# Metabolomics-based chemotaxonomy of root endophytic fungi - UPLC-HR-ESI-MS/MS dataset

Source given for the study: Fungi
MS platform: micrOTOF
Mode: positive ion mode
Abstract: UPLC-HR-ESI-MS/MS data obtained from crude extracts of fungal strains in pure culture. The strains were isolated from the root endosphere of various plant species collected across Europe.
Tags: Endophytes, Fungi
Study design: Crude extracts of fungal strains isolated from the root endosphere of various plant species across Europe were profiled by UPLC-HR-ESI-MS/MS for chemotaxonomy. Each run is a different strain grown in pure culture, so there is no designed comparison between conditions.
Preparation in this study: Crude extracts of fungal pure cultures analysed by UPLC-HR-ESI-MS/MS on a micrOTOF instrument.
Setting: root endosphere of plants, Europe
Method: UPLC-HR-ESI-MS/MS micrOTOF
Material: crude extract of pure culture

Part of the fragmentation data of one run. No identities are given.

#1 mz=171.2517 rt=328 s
pico 143.0827 intens. 262
pico 129.0633 intens. 279
pico 128.0552 intens. 220
pico 126.0437 intens. 186
pico 115.0299 intens. 119
pico 105.0786 intens. 152
pico 100.0874 intens. 178
pico 100.0811 intens. 432
pico 100.0747 intens. 999
pico 100.0684 intens. 940
pico 100.0620 intens. 449

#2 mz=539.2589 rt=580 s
pico 473.3257 intens. 666
pico 455.3307 intens. 320
pico 387.2128 intens. 428
pico 340.1952 intens. 408
pico 293.1455 intens. 326
pico 273.1013 intens. 999
pico 272.0947 intens. 428
pico 270.2854 intens. 754
pico 217.1152 intens. 320
pico 207.0989 intens. 374
pico 197.0783 intens. 428
pico 197.0605 intens. 489
pico 192.0643 intens. 340
pico 183.0628 intens. 340

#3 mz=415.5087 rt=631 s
pico 225.1328 intens. 449
pico 211.1490 intens. 458
pico 211.1398 intens. 403
pico 171.1143 intens. 449
pico 159.1200 intens. 578
pico 159.1120 intens. 486
pico 107.0867 intens. 596
pico 107.0802 intens. 550
pico 105.0786 intens. 449
pico 105.0721 intens. 458
pico 95.0938 intens. 458
pico 95.0876 intens. 898
pico 95.0814 intens. 999
pico 95.0752 intens. 449
